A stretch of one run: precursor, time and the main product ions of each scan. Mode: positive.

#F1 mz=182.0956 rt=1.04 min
MZ | abundance %
155.001 | 9
141.959 | 16
136.051 | 32
131.975 | 25
130.967 | 17
128.938 | 10
118.942 | 30
116.975 | 10
116.934 | 11
113.965 | 100
110.070 | 13
109.066 | 12
107.950 | 13
100.938 | 19
97.969 | 66
90.939 | 10
82.050 | 9
81.044 | 15

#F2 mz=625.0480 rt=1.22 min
MZ | abundance %
623.032 | 17
622.028 | 100
559.019 | 1
558.018 | 5
541.010 | 2
540.007 | 14
477.992 | 7
475.995 | 3
455.990 | 3
415.973 | 2
413.979 | 3
393.974 | 3
351.962 | 1
331.956 | 2
291.942 | 1
289.945 | 1

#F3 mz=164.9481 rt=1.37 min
MZ | abundance %
146.022 | 6
143.993 | 7
128.939 | 9
128.039 | 9
128.000 | 6
126.954 | 7
121.105 | 9
121.029 | 7
120.080 | 9
118.942 | 12
105.069 | 8
104.999 | 6
102.972 | 19
90.955 | 11
84.958 | 100
84.078 | 9
83.974 | 8
81.992 | 7

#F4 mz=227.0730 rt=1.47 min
MZ | abundance %
182.095 | 66
182.060 | 8
154.063 | 24
138.103 | 4
137.054 | 4
136.052 | 100
111.091 | 4
111.073 | 5
110.071 | 73
109.063 | 29
109.038 | 6
108.054 | 4
95.088 | 3
95.059 | 8
93.045 | 17
84.959 | 5
83.059 | 29
81.042 | 7

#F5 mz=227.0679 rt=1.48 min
MZ | abundance %
201.010 | 4
183.099 | 4
182.095 | 52
156.982 | 4
156.079 | 4
154.064 | 11
136.051 | 100
123.078 | 3
118.040 | 4
111.053 | 3
110.071 | 71
109.066 | 13
108.057 | 6
95.060 | 5
93.044 | 20
83.059 | 22
82.027 | 5
81.042 | 15

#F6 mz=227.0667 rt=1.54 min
MZ | abundance %
211.012 | 4
182.096 | 28
182.057 | 8
154.064 | 14
139.074 | 4
139.051 | 4
138.105 | 8
136.052 | 100
129.994 | 5
126.971 | 4
110.071 | 71
109.061 | 9
109.038 | 7
108.055 | 7
93.043 | 22
88.928 | 4
83.059 | 13
81.042 | 12

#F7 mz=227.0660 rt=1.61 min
MZ | abundance %
200.062 | 4
183.095 | 6
182.094 | 57
182.059 | 5
164.046 | 4
154.063 | 7
136.823 | 5
136.052 | 100
118.044 | 5
111.076 | 5
110.071 | 78
109.066 | 16
95.059 | 8
94.064 | 11
93.043 | 18
84.957 | 7
83.059 | 17
81.044 | 5

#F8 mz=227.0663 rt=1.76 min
MZ | abundance %
188.031 | 7
182.096 | 43
182.056 | 7
154.066 | 12
136.089 | 7
136.051 | 95
130.051 | 9
121.069 | 8
111.089 | 7
111.075 | 8
110.071 | 100
109.061 | 14
108.054 | 20
100.989 | 9
93.043 | 20
87.001 | 7
84.957 | 9
83.059 | 14

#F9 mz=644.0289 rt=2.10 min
MZ | abundance %
550.932 | 50
536.992 | 57
534.258 | 80
508.745 | 66
469.884 | 73
396.825 | 61
392.374 | 73
387.991 | 52
386.857 | 48
339.978 | 66
335.919 | 45
184.117 | 100
122.064 | 89

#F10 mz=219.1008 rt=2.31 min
MZ | abundance %
196.046 | 4
183.016 | 4
176.015 | 4
173.098 | 5
140.071 | 4
130.085 | 4
130.053 | 17
128.973 | 4
123.010 | 5
120.055 | 3
118.942 | 4
102.971 | 5
101.070 | 5
99.041 | 4
97.066 | 4
84.959 | 15
84.043 | 100
82.027 | 8

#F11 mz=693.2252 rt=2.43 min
MZ | abundance %
476.138 | 8
475.136 | 33
447.107 | 21
430.101 | 21
429.096 | 100
401.064 | 67
385.103 | 13
383.054 | 55
311.066 | 8
293.071 | 10
275.058 | 15
266.054 | 9
263.065 | 9
257.048 | 9
249.079 | 15
247.027 | 11
231.071 | 13
213.057 | 11

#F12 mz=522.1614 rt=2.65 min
MZ | abundance %
379.103 | 5
361.093 | 6
351.076 | 3
333.061 | 13
316.060 | 3
315.052 | 6
254.058 | 19
238.046 | 3
237.051 | 9
236.047 | 100
219.038 | 5
218.037 | 66
210.067 | 3
208.053 | 3
208.017 | 3
200.026 | 43
156.035 | 5
146.017 | 3

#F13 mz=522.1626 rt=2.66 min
MZ | abundance %
379.106 | 8
361.094 | 11
351.072 | 4
333.060 | 12
315.052 | 9
254.057 | 23
237.050 | 11
236.047 | 100
227.041 | 5
219.036 | 4
218.036 | 64
201.027 | 5
200.026 | 44
190.038 | 3
172.030 | 5
164.024 | 5
146.015 | 4
103.006 | 3

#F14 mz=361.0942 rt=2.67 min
MZ | abundance %
291.170 | 60
254.065 | 10
237.052 | 8
236.047 | 100
218.034 | 37
201.100 | 13
200.025 | 42
190.041 | 23
182.036 | 12
175.123 | 17
172.029 | 10
164.024 | 23
154.020 | 11
146.015 | 31
128.003 | 9
121.019 | 9
114.053 | 8
103.005 | 17

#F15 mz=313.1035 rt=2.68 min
MZ | abundance %
268.090 | 10
250.069 | 9
244.056 | 8
234.076 | 9
227.098 | 11
202.078 | 8
198.071 | 10
181.052 | 41
180.981 | 9
152.071 | 100
139.039 | 49
135.043 | 29
112.076 | 8
102.946 | 8
95.051 | 11
91.051 | 8
84.079 | 13
82.942 | 8

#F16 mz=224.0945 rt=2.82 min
MZ | abundance %
180.104 | 5
179.057 | 5
178.053 | 31
160.041 | 37
152.071 | 18
151.065 | 38
150.058 | 8
135.045 | 37
134.060 | 28
132.046 | 14
123.045 | 8
109.024 | 5
108.053 | 6
107.049 | 100
106.065 | 23
91.051 | 6
79.053 | 15
77.038 | 10

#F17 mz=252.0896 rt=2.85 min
MZ | abundance %
212.925 | 8
211.062 | 10
206.048 | 8
195.101 | 16
195.000 | 8
184.009 | 8
178.051 | 100
163.040 | 12
162.056 | 58
160.040 | 26
137.058 | 9
136.048 | 18
135.045 | 74
134.061 | 14
107.048 | 41
90.041 | 8
84.041 | 9
80.057 | 8

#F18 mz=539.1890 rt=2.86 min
MZ | abundance %
271.104 | 3
270.100 | 12
269.109 | 2
252.086 | 3
226.101 | 2
225.097 | 7
224.094 | 100
224.060 | 7
196.061 | 3
181.106 | 3
180.104 | 14
178.052 | 18
163.077 | 4
153.078 | 3
152.073 | 32
151.064 | 5
135.044 | 7
134.060 | 2

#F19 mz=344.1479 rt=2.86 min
MZ | abundance %
300.076 | 8
254.083 | 9
236.026 | 6
228.104 | 20
225.125 | 15
200.065 | 6
183.095 | 8
182.095 | 98
182.056 | 22
181.115 | 7
156.081 | 11
154.065 | 16
138.103 | 28
136.052 | 71
110.071 | 100
109.066 | 7
83.060 | 17
81.045 | 6

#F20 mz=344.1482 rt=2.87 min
MZ | abundance %
254.079 | 10
229.102 | 7
228.099 | 20
225.125 | 7
200.068 | 4
184.106 | 4
183.098 | 5
182.093 | 56
182.057 | 7
156.078 | 8
154.062 | 7
139.110 | 5
138.102 | 22
137.055 | 3
136.051 | 32
110.071 | 100
93.045 | 9
83.060 | 12

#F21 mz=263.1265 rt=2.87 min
MZ | abundance %
207.161 | 2
171.080 | 3
155.084 | 2
143.090 | 2
142.087 | 31
139.052 | 18
129.076 | 8
128.071 | 100
115.063 | 2
114.055 | 7
113.072 | 2
99.098 | 3
98.095 | 16
97.075 | 2
96.042 | 2
84.080 | 6
84.043 | 7
82.064 | 4

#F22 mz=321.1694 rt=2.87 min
MZ | abundance %
301.157 | 5
247.032 | 5
238.040 | 6
183.011 | 6
181.040 | 7
159.077 | 16
144.100 | 7
143.077 | 6
142.087 | 100
142.059 | 5
141.068 | 15
116.063 | 9
115.079 | 8
114.054 | 27
113.070 | 26
111.049 | 6
99.096 | 8
98.094 | 12

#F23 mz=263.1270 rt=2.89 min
MZ | abundance %
248.060 | 3
201.977 | 4
176.054 | 4
169.089 | 5
152.070 | 4
142.087 | 25
139.051 | 15
138.994 | 3
130.082 | 3
129.081 | 4
128.071 | 100
127.010 | 4
114.053 | 3
113.072 | 7
98.094 | 11
96.080 | 3
96.045 | 5
84.078 | 8

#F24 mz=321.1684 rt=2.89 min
MZ | abundance %
235.067 | 9
224.130 | 7
189.108 | 8
189.054 | 10
159.111 | 10
156.112 | 10
145.062 | 7
144.107 | 22
142.087 | 100
139.051 | 8
131.020 | 10
130.048 | 10
123.057 | 7
116.073 | 11
114.054 | 27
113.076 | 10
96.043 | 8
94.056 | 8

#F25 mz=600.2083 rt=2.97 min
MZ | abundance %
433.138 | 3
432.140 | 24
431.136 | 100
415.139 | 3
414.129 | 12
413.124 | 55
331.119 | 3
314.108 | 5
313.109 | 24
295.102 | 11
280.073 | 30
263.068 | 8
262.063 | 98
244.052 | 50
232.059 | 17
226.041 | 33
172.066 | 3
142.085 | 4

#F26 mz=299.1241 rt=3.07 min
MZ | abundance %
299.124 | 93
284.137 | 6
281.978 | 6
254.033 | 5
253.080 | 13
252.028 | 14
219.034 | 6
196.116 | 14
195.113 | 38
182.063 | 6
181.099 | 100
175.041 | 7
162.064 | 11
137.083 | 10
110.071 | 7
108.056 | 6
103.010 | 7
87.977 | 9

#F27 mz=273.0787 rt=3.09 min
MZ | abundance %
256.048 | 28
248.063 | 51
238.038 | 26
208.098 | 48
182.036 | 21
164.110 | 26
164.024 | 32
162.060 | 24
147.047 | 31
146.013 | 31
142.087 | 35
136.078 | 100
129.022 | 27
128.002 | 25
119.051 | 28
107.049 | 32
103.006 | 21
84.994 | 49

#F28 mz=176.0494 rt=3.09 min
MZ | abundance %
159.014 | 9
157.018 | 8
138.950 | 9
138.025 | 14
136.076 | 19
130.108 | 13
130.023 | 8
129.103 | 100
129.020 | 19
128.048 | 8
120.020 | 10
113.964 | 9
107.049 | 48
103.121 | 7
99.947 | 10
92.897 | 13
86.096 | 8
84.077 | 9

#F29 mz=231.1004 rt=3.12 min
MZ | abundance %
185.094 | 7
183.094 | 8
160.121 | 7
154.060 | 7
142.089 | 100
141.101 | 11
139.052 | 22
137.056 | 16
136.057 | 12
114.055 | 66
113.071 | 40
111.070 | 19
105.073 | 10
98.095 | 94
98.058 | 16
97.074 | 12
96.043 | 11
86.058 | 10

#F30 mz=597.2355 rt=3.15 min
MZ | abundance %
323.111 | 2
322.106 | 19
321.108 | 60
300.128 | 13
299.125 | 100
277.053 | 3
276.069 | 5
275.064 | 51
249.078 | 3
247.074 | 4
232.058 | 7
229.021 | 3
185.034 | 2
182.088 | 2
181.097 | 15
142.088 | 3
91.012 | 3
87.974 | 3

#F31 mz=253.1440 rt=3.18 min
MZ | abundance %
253.144 | 100
251.128 | 5
243.032 | 5
176.029 | 6
175.108 | 7
171.031 | 7
164.083 | 9
163.060 | 6
156.946 | 4
137.099 | 6
136.078 | 5
123.044 | 5
121.087 | 5
121.064 | 10
111.054 | 4
109.061 | 5
91.057 | 13
82.938 | 4

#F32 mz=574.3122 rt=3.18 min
MZ | abundance %
574.309 | 65
556.285 | 5
530.347 | 6
528.305 | 6
512.348 | 8
450.667 | 4
441.955 | 5
394.999 | 5
321.116 | 4
303.142 | 6
299.123 | 24
265.045 | 5
246.076 | 4
181.100 | 5
165.087 | 5
157.076 | 12
156.078 | 100
110.070 | 63

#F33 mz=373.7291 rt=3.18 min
MZ | abundance %
373.727 | 21
365.235 | 10
294.090 | 9
285.209 | 10
262.062 | 9
252.024 | 9
244.072 | 11
219.111 | 44
202.086 | 10
200.069 | 9
176.121 | 9
175.118 | 39
158.085 | 10
157.086 | 17
156.078 | 68
155.117 | 14
147.006 | 11
110.072 | 100

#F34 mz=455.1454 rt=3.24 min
MZ | abundance %
270.133 | 17
267.049 | 15
266.046 | 100
264.080 | 5
256.024 | 4
250.073 | 3
235.080 | 8
234.074 | 87
222.052 | 5
222.002 | 4
221.007 | 9
220.004 | 98
206.043 | 4
192.008 | 24
188.032 | 29
176.076 | 8
160.037 | 11
116.074 | 5

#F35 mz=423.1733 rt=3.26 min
MZ | abundance %
383.180 | 2
337.000 | 2
333.178 | 2
268.073 | 3
252.081 | 4
235.081 | 20
234.075 | 100
232.060 | 9
220.026 | 2
219.059 | 2
202.044 | 3
189.036 | 5
188.031 | 40
180.099 | 3
176.075 | 3
160.060 | 3
160.036 | 12
147.086 | 3

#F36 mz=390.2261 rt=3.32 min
MZ | abundance %
298.148 | 19
255.177 | 15
255.134 | 18
253.144 | 7
225.274 | 7
210.133 | 8
209.130 | 74
193.042 | 11
192.035 | 8
173.093 | 17
167.007 | 8
156.102 | 9
128.071 | 10
101.078 | 10
100.077 | 9
85.083 | 8
84.079 | 100
74.989 | 7

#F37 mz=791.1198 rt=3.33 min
MZ | abundance %
782.372 | 1
623.938 | 1
622.534 | 2
507.580 | 1
451.017 | 3
410.058 | 5
409.056 | 14
408.060 | 16
407.058 | 100
364.073 | 1
363.016 | 2
290.023 | 2
289.030 | 10
248.049 | 2
248.002 | 2
216.033 | 5
214.016 | 3
182.042 | 2

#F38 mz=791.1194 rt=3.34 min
MZ | abundance %
643.189 | 6
623.625 | 6
520.910 | 5
453.272 | 6
439.136 | 8
409.051 | 8
408.062 | 11
407.058 | 100
398.946 | 7
398.873 | 5
339.003 | 6
289.039 | 15
248.002 | 5
232.064 | 5
214.020 | 6
212.070 | 5
140.909 | 5
80.947 | 5

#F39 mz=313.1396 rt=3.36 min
MZ | abundance %
313.138 | 84
269.149 | 5
267.099 | 13
263.084 | 5
257.113 | 4
241.123 | 4
220.095 | 4
218.074 | 4
197.099 | 4
196.112 | 11
195.112 | 100
173.149 | 6
171.121 | 5
157.111 | 7
143.032 | 4
131.997 | 7
113.020 | 4
110.073 | 5

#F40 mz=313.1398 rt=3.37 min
MZ | abundance %
313.140 | 73
295.131 | 1
275.099 | 1
268.100 | 1
267.096 | 8
248.082 | 1
233.094 | 1
231.065 | 2
214.057 | 1
213.058 | 1
196.115 | 10
196.095 | 5
195.113 | 100
156.103 | 1
153.002 | 1
142.978 | 1
84.079 | 3

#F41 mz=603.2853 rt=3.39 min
MZ | abundance %
315.144 | 2
314.143 | 14
313.140 | 100
267.098 | 3
196.116 | 2
195.113 | 21

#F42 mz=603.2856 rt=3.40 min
MZ | abundance %
315.146 | 1
314.144 | 14
313.140 | 100
267.096 | 3
196.116 | 3
195.112 | 21

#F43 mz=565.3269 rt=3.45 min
MZ | abundance %
563.381 | 68
558.328 | 16
548.381 | 8
547.356 | 22
546.353 | 100
545.375 | 8
540.308 | 16
530.366 | 8
528.343 | 10
527.356 | 7
523.299 | 9
522.300 | 35
431.280 | 28
178.057 | 8
175.120 | 30
158.092 | 19
156.079 | 21
110.070 | 20

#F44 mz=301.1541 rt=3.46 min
MZ | abundance %
301.151 | 10
255.110 | 23
227.115 | 26
212.100 | 9
209.033 | 8
187.110 | 52
185.130 | 11
185.113 | 10
184.111 | 23
182.121 | 6
169.094 | 10
169.012 | 8
142.081 | 11
141.068 | 38
138.105 | 10
138.065 | 100
110.072 | 8
95.058 | 9

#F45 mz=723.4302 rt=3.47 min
MZ | abundance %
723.430 | 100
707.394 | 8
706.417 | 9
602.288 | 5
590.316 | 14
548.397 | 10
547.386 | 38
537.189 | 5
503.410 | 5
273.042 | 5
232.815 | 5
232.061 | 5
220.117 | 11
219.113 | 60
218.992 | 5
175.123 | 9
158.096 | 6
100.946 | 5

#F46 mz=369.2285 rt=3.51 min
MZ | abundance %
356.263 | 5
347.204 | 6
311.141 | 7
220.114 | 9
219.112 | 27
192.105 | 6
175.120 | 53
160.125 | 6
159.121 | 13
158.095 | 12
155.083 | 5
148.081 | 12
147.078 | 20
130.051 | 100
129.068 | 15
114.102 | 5
100.076 | 5
84.043 | 55

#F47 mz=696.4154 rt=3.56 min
MZ | abundance %
696.418 | 100
663.301 | 10
662.307 | 8
661.307 | 9
625.353 | 5
603.345 | 10
595.264 | 5
566.407 | 6
565.391 | 23
549.400 | 5
548.394 | 18
547.386 | 31
220.117 | 6
219.113 | 47
201.073 | 5
176.126 | 6
175.121 | 27
158.093 | 6

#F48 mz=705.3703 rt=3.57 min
MZ | abundance %
705.366 | 58
689.357 | 8
644.014 | 22
632.308 | 8
610.371 | 9
609.357 | 45
587.379 | 23
565.400 | 25
529.350 | 38
528.345 | 88
511.342 | 10
510.335 | 31
492.333 | 8
482.333 | 8
262.070 | 9
156.079 | 100
115.088 | 7
110.071 | 34

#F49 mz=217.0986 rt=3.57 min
MZ | abundance %
207.087 | 6
186.075 | 17
185.075 | 100
168.063 | 9
167.063 | 63
160.096 | 6
160.075 | 9
158.081 | 9
157.080 | 17
145.105 | 6
142.068 | 10
133.092 | 7
132.065 | 11
130.069 | 12
128.953 | 8
128.049 | 6
127.005 | 6
117.057 | 7

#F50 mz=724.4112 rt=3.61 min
MZ | abundance %
724.414 | 100
609.361 | 6
591.367 | 5
548.386 | 9
547.384 | 11
546.371 | 3
545.376 | 4
530.293 | 5
501.783 | 4
359.906 | 5
348.162 | 4
282.192 | 3
220.113 | 5
219.112 | 69
175.124 | 17
158.101 | 4
156.079 | 3
87.095 | 4

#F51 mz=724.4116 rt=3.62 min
MZ | abundance %
724.411 | 100
610.386 | 2
609.354 | 3
549.390 | 4
548.389 | 17
547.388 | 66
530.378 | 1
512.340 | 2
495.356 | 2
470.334 | 3
325.253 | 2
298.077 | 1
220.118 | 2
219.111 | 14
175.119 | 10
158.092 | 3
136.082 | 1
134.046 | 2

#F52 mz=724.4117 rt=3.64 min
MZ | abundance %
724.411 | 100
706.409 | 2
609.369 | 1
565.404 | 2
549.390 | 5
548.392 | 28
547.388 | 70
529.377 | 2
513.360 | 1
512.348 | 4
494.339 | 2
488.350 | 1
219.111 | 4
183.117 | 1
176.116 | 1
175.121 | 8
158.093 | 6
113.070 | 2

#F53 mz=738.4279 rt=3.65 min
MZ | abundance %
738.426 | 100
721.416 | 1
609.406 | 2
549.400 | 3
548.391 | 18
548.008 | 2
547.386 | 55
529.373 | 2
512.348 | 3
399.166 | 1
219.113 | 10
175.123 | 9
159.096 | 1
158.093 | 4
148.063 | 1
130.100 | 2
116.071 | 1
115.087 | 2

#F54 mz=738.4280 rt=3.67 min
MZ | abundance %
738.430 | 100
609.395 | 2
549.395 | 7
548.389 | 14
547.387 | 58
547.244 | 2
512.344 | 2
494.345 | 4
473.191 | 3
471.333 | 2
248.089 | 9
226.112 | 3
219.115 | 10
202.047 | 2
175.121 | 6
158.094 | 8
156.077 | 2
102.057 | 2

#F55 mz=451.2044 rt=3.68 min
MZ | abundance %
250.096 | 2
249.093 | 9
248.090 | 100
203.051 | 5
202.048 | 37
175.056 | 1
174.052 | 10
91.012 | 2

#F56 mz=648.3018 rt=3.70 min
MZ | abundance %
464.200 | 7
463.198 | 24
445.188 | 22
435.170 | 10
417.156 | 20
399.143 | 5
353.141 | 5
346.179 | 7
345.170 | 20
327.162 | 6
297.107 | 5
296.104 | 30
279.098 | 16
278.094 | 100
269.085 | 6
260.083 | 41
248.089 | 29
242.073 | 16

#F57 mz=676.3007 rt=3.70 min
MZ | abundance %
674.360 | 1
475.189 | 1
474.189 | 6
473.187 | 31
467.169 | 1
447.122 | 1
313.078 | 2
266.099 | 1
250.095 | 4
249.092 | 10
248.090 | 100
226.107 | 1
220.061 | 1
202.049 | 10
174.055 | 2

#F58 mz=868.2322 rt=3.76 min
MZ | abundance %
581.321 | 1
559.335 | 2
557.311 | 1
485.180 | 2
473.184 | 2
468.175 | 2
467.167 | 8
439.142 | 3
357.046 | 4
356.049 | 15
355.048 | 100
334.068 | 2
333.066 | 12
249.088 | 2
248.089 | 15

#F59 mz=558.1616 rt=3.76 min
MZ | abundance %
543.364 | 3
542.360 | 4
512.314 | 3
357.043 | 7
356.047 | 23
355.048 | 100
354.993 | 4
288.055 | 4
278.089 | 8
248.091 | 35
202.048 | 12
174.064 | 3
170.097 | 35
169.061 | 6
159.075 | 3
158.117 | 6
110.069 | 12
91.011 | 5

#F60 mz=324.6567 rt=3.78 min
MZ | abundance %
296.105 | 25
279.094 | 10
278.093 | 100
260.084 | 39
252.115 | 10
242.073 | 29
234.106 | 6
232.090 | 9
214.078 | 9
207.053 | 8
164.025 | 10
159.127 | 7
158.119 | 73
146.017 | 7
128.002 | 7
114.127 | 10
102.054 | 20
84.995 | 5

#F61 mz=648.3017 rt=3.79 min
MZ | abundance %
464.204 | 6
463.196 | 31
446.190 | 8
445.186 | 24
435.167 | 9
417.158 | 21
399.150 | 5
345.174 | 12
296.105 | 24
279.096 | 9
278.094 | 100
269.088 | 6
260.083 | 31
252.113 | 5
248.090 | 28
242.076 | 20
232.091 | 4
158.118 | 3

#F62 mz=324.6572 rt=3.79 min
MZ | abundance %
296.105 | 33
279.095 | 14
278.094 | 94
260.083 | 54
252.113 | 12
250.099 | 8
242.073 | 24
232.087 | 11
214.081 | 10
182.035 | 8
164.028 | 12
159.122 | 11
158.119 | 100
146.012 | 11
127.999 | 6
102.055 | 30
86.095 | 10
84.994 | 6

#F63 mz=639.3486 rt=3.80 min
MZ | abundance %
637.417 | 9
603.330 | 9
592.380 | 6
591.377 | 12
585.312 | 10
547.388 | 13
470.292 | 9
355.264 | 8
337.255 | 15
333.070 | 9
250.077 | 9
249.074 | 100
248.090 | 7
232.058 | 11
231.062 | 7
203.069 | 24
134.045 | 23
88.038 | 17

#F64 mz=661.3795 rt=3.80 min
MZ | abundance %
661.381 | 56
643.318 | 7
529.349 | 32
528.343 | 90
511.333 | 9
510.337 | 17
433.134 | 14
415.133 | 9
372.127 | 7
361.153 | 9
319.058 | 17
301.051 | 7
271.053 | 17
260.091 | 16
248.091 | 17
212.006 | 11
156.080 | 100
110.071 | 70

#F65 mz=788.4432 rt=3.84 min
MZ | abundance %
788.440 | 100
746.785 | 4
645.755 | 5
589.372 | 7
588.360 | 11
581.314 | 13
567.295 | 10
563.314 | 4
549.400 | 5
548.381 | 10
547.385 | 46
539.790 | 5
505.158 | 5
487.317 | 5
483.302 | 4
466.349 | 6
219.110 | 38
175.123 | 7

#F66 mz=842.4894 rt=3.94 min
MZ | abundance %
567.384 | 17
566.381 | 42
549.361 | 5
548.371 | 9
532.350 | 8
531.344 | 26
530.359 | 11
515.340 | 6
514.337 | 31
513.334 | 100
496.327 | 10
495.323 | 31
487.355 | 11
469.344 | 9
355.266 | 8
337.255 | 14
176.104 | 5
159.078 | 38

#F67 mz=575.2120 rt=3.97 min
MZ | abundance %
572.332 | 1
301.108 | 2
300.107 | 17
299.103 | 100
231.115 | 1
181.076 | 11

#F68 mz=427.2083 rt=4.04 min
MZ | abundance %
427.206 | 13
400.240 | 6
380.186 | 10
358.170 | 12
357.169 | 100
319.801 | 6
319.158 | 6
309.177 | 13
309.127 | 8
308.195 | 9
285.237 | 7
275.156 | 6
267.090 | 6
239.136 | 9
204.021 | 6
183.098 | 6
157.049 | 11
127.052 | 7

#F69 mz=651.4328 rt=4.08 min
MZ | abundance %
651.432 | 28
607.400 | 8
606.396 | 34
605.391 | 100
588.385 | 3
587.384 | 4
563.409 | 3
562.405 | 18
561.403 | 36
544.389 | 8
543.393 | 12
526.368 | 5
337.254 | 2
215.116 | 6
198.093 | 3
172.111 | 11
134.047 | 3
130.087 | 5

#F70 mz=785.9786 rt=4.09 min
MZ | abundance %
546.303 | 4
525.324 | 6
524.323 | 21
508.316 | 3
507.314 | 10
506.312 | 27
490.309 | 7
489.306 | 29
488.302 | 100
471.293 | 8
470.293 | 22
355.266 | 8
338.260 | 3
337.255 | 11
319.242 | 3
135.048 | 2
134.046 | 43
88.038 | 2

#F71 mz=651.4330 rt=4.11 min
MZ | abundance %
651.433 | 34
607.400 | 9
606.394 | 38
605.391 | 100
588.387 | 3
587.379 | 6
563.411 | 3
562.406 | 15
561.402 | 35
544.391 | 2
543.393 | 12
526.369 | 5
520.366 | 2
484.339 | 2
215.117 | 6
198.091 | 3
172.110 | 11
130.086 | 5

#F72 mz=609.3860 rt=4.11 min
MZ | abundance %
609.386 | 100
591.369 | 2
355.268 | 4
337.257 | 4
319.243 | 2
221.117 | 3
220.114 | 9
219.112 | 94
201.100 | 3
176.122 | 5
175.121 | 53
159.079 | 1
158.094 | 5
148.063 | 2
131.091 | 1
130.098 | 2
116.072 | 7
115.086 | 1

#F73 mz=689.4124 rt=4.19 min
MZ | abundance %
689.407 | 82
619.420 | 13
618.412 | 50
558.274 | 10
555.302 | 9
554.299 | 22
529.348 | 24
528.342 | 100
515.321 | 13
514.315 | 22
511.330 | 17
510.329 | 49
505.267 | 11
493.332 | 10
464.321 | 9
337.261 | 10
156.077 | 93
110.072 | 45

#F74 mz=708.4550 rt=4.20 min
MZ | abundance %
708.452 | 98
706.436 | 9
647.206 | 5
523.282 | 5
514.324 | 11
502.314 | 12
484.317 | 9
337.258 | 13
320.142 | 6
319.245 | 6
229.174 | 5
219.112 | 100
205.122 | 8
175.120 | 25
148.062 | 45
116.068 | 7
110.070 | 8
102.056 | 8

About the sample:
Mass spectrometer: maXis
Run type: standard
Material: synthetic conjugated bile acid mixture (bile acids CA, CDCA, DCA, HDCA, UDCA, muricholic acids with amino acids)
Method: maXis Q-ToF LC-MS/MS
Project: Synthetic Conjugated Bile Acid Mixtures qtof
Accession: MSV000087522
